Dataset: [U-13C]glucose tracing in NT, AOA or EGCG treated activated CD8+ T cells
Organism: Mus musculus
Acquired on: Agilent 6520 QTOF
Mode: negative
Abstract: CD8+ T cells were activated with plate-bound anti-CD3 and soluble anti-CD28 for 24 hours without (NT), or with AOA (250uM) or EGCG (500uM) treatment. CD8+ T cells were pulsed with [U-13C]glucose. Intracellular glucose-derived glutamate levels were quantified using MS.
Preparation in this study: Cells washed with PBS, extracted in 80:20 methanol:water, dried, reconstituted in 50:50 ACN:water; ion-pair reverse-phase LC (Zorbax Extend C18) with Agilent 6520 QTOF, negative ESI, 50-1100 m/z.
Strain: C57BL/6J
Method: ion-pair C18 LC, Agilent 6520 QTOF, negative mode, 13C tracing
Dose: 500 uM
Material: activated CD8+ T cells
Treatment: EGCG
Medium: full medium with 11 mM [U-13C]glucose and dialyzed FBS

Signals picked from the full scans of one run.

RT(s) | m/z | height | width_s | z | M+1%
185 | 317.005 | 1.5e3 | 4 | - | -
185 | 256.995 | 1.9e3 | 2 | - | -
185 | 455.006 | 1.8e3 | 54 | - | -
185 | 328.996 | 1.5e3 | 3 | - | -
185 | 501.012 | 1.2e3 | 10 | - | -
185 | 417.007 | 1.5e3 | 44 | - | -
185 | 441.000 | 1.5e3 | 5 | - | -
185 | 284.998 | 1.5e3 | 2 | - | -
185 | 403.008 | 1.4e3 | 6 | - | -
185 | 411.006 | 1.3e3 | 2 | - | -
185 | 192.998 | 1.2e3 | 4 | - | -
185 | 477.005 | 1.2e3 | 5 | - | -
185 | 253.000 | 1.3e3 | 9 | - | -
186 | 337.008 | 2.4e3 | 7 | - | -
186 | 301.004 | 2.0e3 | 2 | - | -
186 | 387.010 | 1.7e3 | 3 | 1 | 19
186 | 385.003 | 1.7e3 | 32 | - | -
186 | 244.994 | 3.0e3 | 3 | - | -
186 | 267.111 | 2.3e3 | 16 | 1 | 20
186 | 315.005 | 1.6e3 | 14 | - | -
186 | 435.004 | 1.5e3 | 3 | - | -
186 | 483.011 | 1.3e3 | 8 | - | -
186 | 313.008 | 1.2e3 | 1 | - | -
186 | 280.995 | 1.7e3 | 1 | - | -
186 | 377.002 | 1.6e3 | 9 | - | -
186 | 263.001 | 1.6e3 | 2 | - | -
187 | 256.999 | 1.6e3 | 3 | - | -
187 | 409.001 | 1.5e3 | 8 | - | -
187 | 475.012 | 1.1e3 | 2 | - | -
187 | 345.127 | 2.6e3 | 12 | 1 | 20
187 | 330.077 | 2.3e3 | 11 | - | -
187 | 305.007 | 2.1e3 | 24 | - | -
187 | 367.008 | 1.6e3 | 2 | - | -
187 | 234.996 | 1.5e3 | 4 | - | -
187 | 238.996 | 1.5e3 | 23 | - | -
187 | 260.997 | 1.1e3 | 7 | - | -
188 | 286.999 | 1.9e3 | 2 | - | -
188 | 295.007 | 1.5e3 | 2 | - | -
188 | 457.005 | 1.5e3 | 14 | - | -
188 | 439.007 | 1.6e3 | 5 | - | -
188 | 413.008 | 1.5e3 | 5 | - | -
188 | 453.009 | 1.4e3 | 12 | - | -
188 | 355.009 | 2.6e3 | 10 | - | -
188 | 349.000 | 1.4e3 | 2 | - | -
188 | 239.000 | 1.4e3 | 3 | - | -
188 | 501.006 | 1.2e3 | 2 | - | -
189 | 385.009 | 1.2e3 | 1 | - | -
189 | 194.102 | 2.6e3 | 8 | - | -
189 | 228.999 | 1.5e3 | 3 | - | -
189 | 489.005 | 1.2e3 | 1 | - | -
189 | 328.999 | 1.5e3 | 7 | - | -
189 | 277.139 | 1.3e3 | 9 | - | -
189 | 465.009 | 1.1e3 | 1 | - | -
190 | 213.002 | 1.7e3 | 2 | - | -
190 | 294.130 | 1.6e3 | 13 | 1 | 30
190 | 360.177 | 4.2e3 | 11 | - | -
190 | 353.008 | 1.5e3 | 3 | - | -
190 | 501.016 | 1.3e3 | 4 | - | -
190 | 505.007 | 1.2e3 | 10 | - | -
190 | 246.999 | 1.7e3 | 7 | - | -
190 | 395.007 | 1.4e3 | 2 | - | -
191 | 192.994 | 1.7e3 | 5 | - | -
191 | 271.006 | 1.3e3 | 6 | - | -
191 | 459.004 | 1.2e3 | 7 | - | -
191 | 264.996 | 2.3e3 | 2 | - | -
191 | 360.999 | 2.2e3 | 4 | - | -
191 | 230.998 | 1.7e3 | 3 | - | -
191 | 213.006 | 1.6e3 | 1 | - | -
191 | 445.013 | 1.3e3 | 4 | - | -
191 | 269.001 | 2.1e3 | 2 | - | -
191 | 415.011 | 1.4e3 | 8 | - | -
191 | 401.008 | 2.1e3 | 24 | - | -
191 | 289.005 | 2.1e3 | 9 | - | -
191 | 287.004 | 1.7e3 | 3 | - | -
191 | 417.009 | 1.7e3 | 9 | - | -
191 | 465.014 | 1.5e3 | 5 | - | -
192 | 455.005 | 1.8e3 | 2 | 1 | 22
192 | 330.999 | 1.7e3 | 4 | - | -
192 | 449.008 | 1.6e3 | 12 | - | -
192 | 487.015 | 1.5e3 | 3 | - | -
192 | 463.008 | 1.3e3 | 2 | - | -
192 | 262.998 | 1.9e3 | 6 | - | -
192 | 223.010 | 1.9e3 | 5 | - | -
192 | 397.011 | 1.6e3 | 4 | - | -
192 | 383.010 | 2.0e3 | 4 | - | -
192 | 345.001 | 1.9e3 | 10 | - | -
192 | 335.004 | 1.8e3 | 6 | - | -
192 | 363.006 | 1.5e3 | 8 | - | -
192 | 441.005 | 1.4e3 | 12 | - | -
192 | 351.002 | 2.2e3 | 3 | - | -
192 | 256.997 | 2.1e3 | 6 | - | -
192 | 399.014 | 1.5e3 | 3 | 1 | 29
192 | 471.007 | 1.4e3 | 10 | - | -
192 | 491.011 | 1.1e3 | 10 | - | -
193 | 303.005 | 1.6e3 | 12 | - | -
193 | 205.008 | 1.2e3 | 1 | - | -
193 | 267.109 | 1.6e3 | 8 | - | -
193 | 247.003 | 1.6e3 | 2 | - | -
193 | 409.006 | 1.6e3 | 4 | - | -
193 | 407.004 | 1.5e3 | 10 | - | -
193 | 168.996 | 1.2e3 | 6 | - | -
193 | 443.005 | 1.2e3 | 14 | - | -
193 | 497.009 | 1.1e3 | 2 | - | -
193 | 251.005 | 2.2e3 | 2 | - | -
193 | 387.010 | 2.1e3 | 7 | - | -
193 | 289.009 | 2.1e3 | 3 | - | -
193 | 395.001 | 1.7e3 | 10 | - | -
193 | 236.996 | 1.6e3 | 4 | - | -
193 | 527.017 | 1.1e3 | 9 | - | -
193 | 421.008 | 1.9e3 | 15 | - | -
193 | 415.012 | 1.9e3 | 4 | - | -
193 | 313.003 | 1.7e3 | 12 | - | -
193 | 347.002 | 1.5e3 | 10 | - | -
193 | 481.006 | 1.4e3 | 17 | - | -
194 | 453.011 | 1.6e3 | 7 | - | -
194 | 253.002 | 1.4e3 | 4 | - | -
194 | 447.011 | 1.2e3 | 11 | - | -
194 | 201.003 | 1.2e3 | 8 | - | -
194 | 367.003 | 1.7e3 | 4 | - | -
194 | 349.004 | 1.7e3 | 2 | - | -
194 | 461.015 | 1.2e3 | 1 | - | -
194 | 393.006 | 2.2e3 | 41 | - | -
194 | 301.003 | 2.1e3 | 9 | - | -
194 | 491.007 | 1.2e3 | 3 | - | -
194 | 305.013 | 2.2e3 | 3 | - | -
194 | 395.007 | 1.5e3 | 4 | - | -
194 | 196.021 | 1.1e3 | 19 | - | -
195 | 389.003 | 2.0e3 | 35 | - | -
195 | 299.003 | 1.9e3 | 7 | - | -
195 | 383.007 | 1.7e3 | 1 | - | -
195 | 431.006 | 1.6e3 | 16 | - | -
195 | 150.999 | 1.5e3 | 2 | - | -
195 | 449.013 | 1.4e3 | 3 | - | -
195 | 199.804 | 1.1e3 | 15 | - | -
195 | 325.000 | 2.1e3 | 3 | - | -
195 | 407.008 | 1.8e3 | 1 | 1 | 22
195 | 217.014 | 1.2e3 | 3 | - | -
195 | 159.006 | 1.9e3 | 22 | - | -
195 | 220.997 | 1.9e3 | 18 | - | -
195 | 237.000 | 1.6e3 | 3 | - | -
195 | 241.006 | 3.4e3 | 29 | - | -
195 | 351.006 | 2.3e3 | 6 | 1 | 22
195 | 251.001 | 2.1e3 | 3 | - | -
195 | 223.009 | 1.9e3 | 2 | - | -
195 | 238.998 | 1.8e3 | 6 | - | -
195 | 365.009 | 1.8e3 | 16 | - | -
195 | 469.012 | 1.6e3 | 13 | - | -
195 | 457.008 | 1.5e3 | 10 | - | -
195 | 170.992 | 1.3e3 | 5 | - | -
196 | 355.011 | 3.1e3 | 41 | - | -
196 | 381.004 | 2.2e3 | 7 | - | -
196 | 445.009 | 1.5e3 | 10 | - | -
196 | 202.999 | 1.3e3 | 2 | - | -
196 | 103.030 | 1.2e3 | 7 | - | -
196 | 367.008 | 1.7e3 | 2 | - | -
196 | 461.010 | 1.2e3 | 2 | - | -
196 | 373.004 | 2.9e3 | 39 | - | -
196 | 146.017 | 1.4e3 | 10 | - | -
196 | 505.012 | 1.3e3 | 16 | - | -
196 | 517.013 | 1.2e3 | 12 | - | -
196 | 291.006 | 3.9e3 | 53 | - | -
196 | 255.010 | 1.8e3 | 10 | - | -
196 | 192.999 | 1.7e3 | 3 | - | -
196 | 495.009 | 1.2e3 | 3 | 1 | 29
196 | 185.998 | 1.1e3 | 9 | - | -
197 | 391.000 | 2.3e3 | 4 | - | -
197 | 361.002 | 2.2e3 | 8 | 1 | 18
197 | 201.000 | 1.2e3 | 2 | - | -
197 | 153.001 | 1.1e3 | 6 | - | -
197 | 307.001 | 2.8e3 | 48 | - | -
197 | 247.000 | 2.0e3 | 3 | - | -
197 | 239.000 | 1.7e3 | 2 | - | -
197 | 205.009 | 1.2e3 | 3 | - | -
197 | 395.004 | 1.9e3 | 2 | - | -
197 | 315.005 | 1.7e3 | 6 | - | -
197 | 421.010 | 1.6e3 | 4 | - | -
197 | 92.995 | 1.6e3 | 21 | - | -
197 | 264.997 | 2.7e3 | 5 | - | -
197 | 257.001 | 2.6e3 | 27 | - | -
197 | 301.007 | 2.4e3 | 6 | - | -
197 | 114.995 | 2.2e3 | 6 | - | -
198 | 323.007 | 3.3e3 | 40 | - | -
198 | 417.012 | 1.6e3 | 2 | - | -
198 | 175.005 | 1.5e3 | 5 | - | -
198 | 403.005 | 1.5e3 | 2 | - | -
198 | 499.012 | 1.2e3 | 12 | - | -
198 | 295.003 | 2.5e3 | 16 | - | -
198 | 401.006 | 2.1e3 | 5 | - | -
198 | 274.997 | 2.1e3 | 13 | - | -
198 | 197.807 | 2.1e3 | 18 | - | -
198 | 335.003 | 1.9e3 | 6 | - | -
198 | 195.810 | 1.8e3 | 16 | - | -
198 | 453.009 | 1.7e3 | 17 | - | -
198 | 447.014 | 1.5e3 | 4 | - | -
198 | 353.006 | 1.7e3 | 7 | - | -
198 | 481.009 | 1.5e3 | 3 | - | -
198 | 321.006 | 2.2e3 | 47 | - | -
198 | 287.004 | 2.1e3 | 6 | - | -
198 | 228.997 | 2.0e3 | 6 | - | -
198 | 242.997 | 1.9e3 | 9 | - | -
198 | 421.007 | 1.9e3 | 2 | - | -
198 | 363.009 | 1.9e3 | 8 | - | -
198 | 271.008 | 1.8e3 | 9 | - | -
198 | 161.041 | 1.5e3 | 2 | - | -
199 | 375.003 | 2.2e3 | 27 | - | -
199 | 433.009 | 2.0e3 | 5 | - | -
199 | 189.018 | 1.3e3 | 3 | - | -
199 | 543.014 | 1.2e3 | 5 | - | -
199 | 503.010 | 1.2e3 | 19 | - | -
199 | 341.004 | 3.8e3 | 38 | - | -
199 | 281.000 | 2.2e3 | 8 | - | -
199 | 127.002 | 1.6e3 | 25 | - | -
199 | 299.010 | 1.6e3 | 2 | - | -
199 | 459.011 | 1.6e3 | 6 | - | -
199 | 457.013 | 1.5e3 | 3 | - | -
199 | 210.998 | 1.3e3 | 3 | - | -
199 | 517.016 | 1.2e3 | 8 | - | -
199 | 507.011 | 1.3e3 | 8 | - | -
199 | 218.996 | 2.6e3 | 13 | - | -
199 | 251.002 | 2.3e3 | 5 | - | -
199 | 429.010 | 1.6e3 | 13 | - | -
200 | 483.013 | 1.5e3 | 11 | - | -
200 | 337.009 | 2.5e3 | 18 | - | -
200 | 305.008 | 2.4e3 | 15 | - | -
200 | 351.010 | 2.3e3 | 2 | - | -
200 | 286.999 | 2.3e3 | 2 | - | -
200 | 192.995 | 2.1e3 | 10 | - | -
200 | 451.012 | 1.9e3 | 14 | - | -
200 | 133.007 | 1.6e3 | 15 | - | -
200 | 493.012 | 1.4e3 | 21 | - | -
200 | 523.016 | 1.3e3 | 2 | - | -
200 | 511.018 | 1.2e3 | 6 | - | -
200 | 265.000 | 2.4e3 | 3 | - | -
200 | 299.007 | 1.9e3 | 3 | - | -
200 | 461.008 | 1.3e3 | 3 | - | -
200 | 264.009 | 1.2e3 | 16 | - | -
200 | 249.978 | 1.2e3 | 3 | - | -
200 | 230.998 | 2.3e3 | 10 | - | -
200 | 387.013 | 2.2e3 | 7 | - | -
200 | 220.994 | 2.1e3 | 4 | - | -
200 | 329.002 | 1.7e3 | 8 | - | -
200 | 531.002 | 1.4e3 | 18 | - | -
200 | 509.014 | 1.3e3 | 3 | - | -
201 | 209.003 | 4.0e3 | 37 | - | -
201 | 359.000 | 2.6e3 | 20 | - | -
201 | 224.999 | 2.5e3 | 15 | - | -
201 | 325.001 | 2.3e3 | 8 | - | -
201 | 435.010 | 1.9e3 | 31 | - | -
201 | 170.995 | 1.5e3 | 4 | - | -
201 | 580.991 | 1.4e3 | 16 | - | -
201 | 276.996 | 4.5e3 | 35 | - | -
201 | 255.011 | 1.9e3 | 3 | - | -
201 | 281.006 | 1.9e3 | 3 | - | -
201 | 393.008 | 1.8e3 | 3 | - | -
201 | 313.008 | 1.8e3 | 2 | - | -
201 | 469.015 | 1.7e3 | 10 | - | -
201 | 465.012 | 1.7e3 | 7 | - | -
201 | 271.003 | 1.6e3 | 2 | - | -
201 | 499.016 | 1.5e3 | 5 | - | -
201 | 319.002 | 2.6e3 | 15 | - | -
201 | 405.010 | 2.5e3 | 16 | - | -
201 | 437.011 | 2.1e3 | 55 | - | -
201 | 377.006 | 2.0e3 | 22 | - | -
201 | 275.001 | 1.9e3 | 3 | - | -
201 | 415.013 | 1.7e3 | 6 | - | -
201 | 185.004 | 1.3e3 | 5 | - | -
201 | 353.008 | 1.8e3 | 4 | - | -
201 | 315.010 | 1.8e3 | 6 | - | -
201 | 373.007 | 2.7e3 | 6 | 1 | 18
201 | 399.008 | 2.1e3 | 27 | - | -
201 | 278.996 | 1.9e3 | 3 | - | -
201 | 242.993 | 1.8e3 | 2 | - | -
201 | 530.994 | 1.5e3 | 1 | - | -
201 | 467.010 | 1.5e3 | 27 | - | -
202 | 483.013 | 1.7e3 | 5 | - | -
202 | 142.993 | 1.5e3 | 18 | - | -
202 | 201.002 | 1.4e3 | 8 | - | -
202 | 537.012 | 1.2e3 | 1 | - | -
202 | 331.003 | 2.4e3 | 10 | - | -
202 | 501.015 | 1.4e3 | 4 | - | -
202 | 543.015 | 1.3e3 | 5 | - | -
202 | 511.010 | 1.1e3 | 3 | - | -
202 | 241.006 | 3.6e3 | 22 | - | -
202 | 381.002 | 2.2e3 | 2 | - | -
202 | 361.005 | 2.1e3 | 10 | - | -
202 | 477.014 | 1.5e3 | 17 | - | -
202 | 491.012 | 1.5e3 | 15 | - | -
202 | 295.010 | 2.6e3 | 2 | - | -
202 | 415.009 | 2.0e3 | 1 | - | -
202 | 413.010 | 1.9e3 | 14 | - | -
202 | 411.009 | 1.8e3 | 9 | - | -
202 | 421.010 | 1.8e3 | 12 | - | -
203 | 180.991 | 2.9e3 | 23 | - | -
203 | 225.001 | 2.2e3 | 1 | - | -
203 | 505.007 | 1.7e3 | 2 | - | -
203 | 497.022 | 1.2e3 | 2 | - | -
203 | 289.007 | 2.7e3 | 14 | - | -
203 | 213.003 | 2.4e3 | 17 | - | -
203 | 192.997 | 2.4e3 | 20 | - | -
203 | 429.011 | 1.9e3 | 10 | - | -
203 | 549.013 | 1.3e3 | 16 | - | -
203 | 211.001 | 1.2e3 | 5 | - | -
203 | 369.006 | 2.3e3 | 43 | - | -
203 | 274.998 | 2.1e3 | 4 | - | -
203 | 303.006 | 2.1e3 | 4 | - | -
203 | 471.011 | 1.6e3 | 21 | - | -
203 | 525.013 | 1.1e3 | 13 | - | -
203 | 369.009 | 2.3e3 | 3 | - | -
203 | 401.009 | 2.3e3 | 7 | - | -
203 | 411.003 | 1.8e3 | 2 | - | -
203 | 473.009 | 1.6e3 | 9 | - | -
203 | 511.016 | 1.4e3 | 5 | - | -
203 | 507.011 | 1.3e3 | 3 | - | -
204 | 329.004 | 1.8e3 | 4 | - | -
204 | 227.964 | 1.6e3 | 3 | - | -
204 | 116.003 | 1.5e3 | 24 | - | -
204 | 261.028 | 1.5e3 | 1 | - | -
204 | 105.017 | 1.2e3 | 21 | - | -
204 | 223.011 | 2.5e3 | 12 | - | -
204 | 263.000 | 2.2e3 | 11 | - | -
204 | 246.999 | 2.2e3 | 7 | - | -
204 | 403.008 | 2.1e3 | 27 | - | -
204 | 371.007 | 1.9e3 | 6 | - | -
204 | 151.002 | 1.4e3 | 8 | - | -
204 | 519.016 | 1.4e3 | 19 | - | -
204 | 205.011 | 1.6e3 | 3 | - | -
204 | 465.018 | 1.5e3 | 2 | - | -
204 | 391.003 | 2.5e3 | 66 | - | -
204 | 461.010 | 1.5e3 | 3 | - | -
205 | 308.999 | 3.6e3 | 30 | - | -
205 | 162.998 | 3.5e3 | 16 | - | -
205 | 325.001 | 2.3e3 | 15 | - | -
205 | 521.011 | 1.2e3 | 24 | - | -
205 | 415.014 | 2.0e3 | 6 | - | -
205 | 247.056 | 1.5e3 | 2 | - | -
205 | 88.008 | 1.1e3 | 17 | - | -
205 | 445.013 | 1.9e3 | 9 | - | -
205 | 271.006 | 1.6e3 | 8 | - | -
205 | 509.015 | 1.3e3 | 4 | - | -
205 | 223.007 | 2.1e3 | 6 | - | -
205 | 353.004 | 2.0e3 | 3 | - | -
205 | 397.010 | 1.8e3 | 13 | - | -
205 | 551.022 | 1.1e3 | 5 | - | -
206 | 162.995 | 3.5e3 | 3 | - | -
206 | 359.004 | 2.6e3 | 34 | - | -
206 | 357.003 | 2.4e3 | 41 | - | -
206 | 236.998 | 2.2e3 | 8 | - | -
206 | 399.007 | 2.2e3 | 3 | 1 | 21
206 | 281.006 | 2.1e3 | 4 | - | -
206 | 433.013 | 2.1e3 | 34 | 1 | 31
206 | 207.004 | 1.9e3 | 35 | - | -
206 | 242.996 | 1.8e3 | 4 | - | -
206 | 134.052 | 1.5e3 | 19 | - | -
206 | 527.015 | 1.4e3 | 13 | - | -
206 | 535.017 | 1.2e3 | 8 | - | -
206 | 135.007 | 1.2e3 | 3 | - | -
206 | 268.998 | 3.2e3 | 24 | - | -
206 | 295.015 | 2.4e3 | 4 | - | -
206 | 313.005 | 2.2e3 | 6 | - | -
206 | 168.994 | 2.1e3 | 13 | - | -
206 | 343.006 | 2.1e3 | 6 | - | -
206 | 395.004 | 1.9e3 | 2 | - | -
206 | 347.007 | 1.9e3 | 8 | - | -
206 | 411.010 | 1.8e3 | 3 | 1 | 18
206 | 101.933 | 1.7e3 | 21 | - | -
206 | 465.015 | 1.7e3 | 10 | - | -
206 | 165.005 | 1.6e3 | 4 | - | -
206 | 501.016 | 1.5e3 | 7 | - | -
206 | 471.016 | 1.5e3 | 3 | - | -
206 | 489.011 | 1.4e3 | 32 | - | -
206 | 197.006 | 1.3e3 | 6 | - | -
206 | 231.058 | 1.2e3 | 3 | - | -
206 | 220.996 | 2.2e3 | 11 | - | -
206 | 363.013 | 2.2e3 | 10 | - | -
206 | 345.005 | 2.1e3 | 11 | - | -
206 | 439.010 | 2.1e3 | 28 | - | -
206 | 115.920 | 2.0e3 | 24 | - | -
206 | 451.014 | 1.9e3 | 19 | - | -
206 | 237.003 | 1.8e3 | 3 | - | -
206 | 447.012 | 1.6e3 | 19 | - | -
206 | 153.002 | 1.1e3 | 7 | - | -
206 | 335.003 | 2.6e3 | 18 | - | -
206 | 435.005 | 1.8e3 | 8 | - | -
206 | 447.019 | 1.6e3 | 3 | - | -
206 | 517.012 | 1.4e3 | 14 | - | -
206 | 146.018 | 1.3e3 | 2 | - | -
207 | 144.922 | 4.4e3 | 23 | - | -
207 | 89.005 | 4.0e3 | 25 | - | -
207 | 170.992 | 3.0e3 | 22 | - | -
207 | 135.971 | 2.8e3 | 16 | - | -
207 | 381.006 | 2.6e3 | 6 | - | -
207 | 132.922 | 2.5e3 | 25 | - | -
207 | 287.004 | 2.5e3 | 12 | - | -
207 | 387.011 | 2.3e3 | 14 | - | -
207 | 463.016 | 2.0e3 | 40 | - | -
207 | 409.005 | 1.8e3 | 15 | - | -
207 | 217.016 | 1.8e3 | 2 | - | -
207 | 139.003 | 1.5e3 | 12 | - | -
207 | 459.015 | 1.5e3 | 17 | - | -
207 | 549.017 | 1.4e3 | 22 | - | -
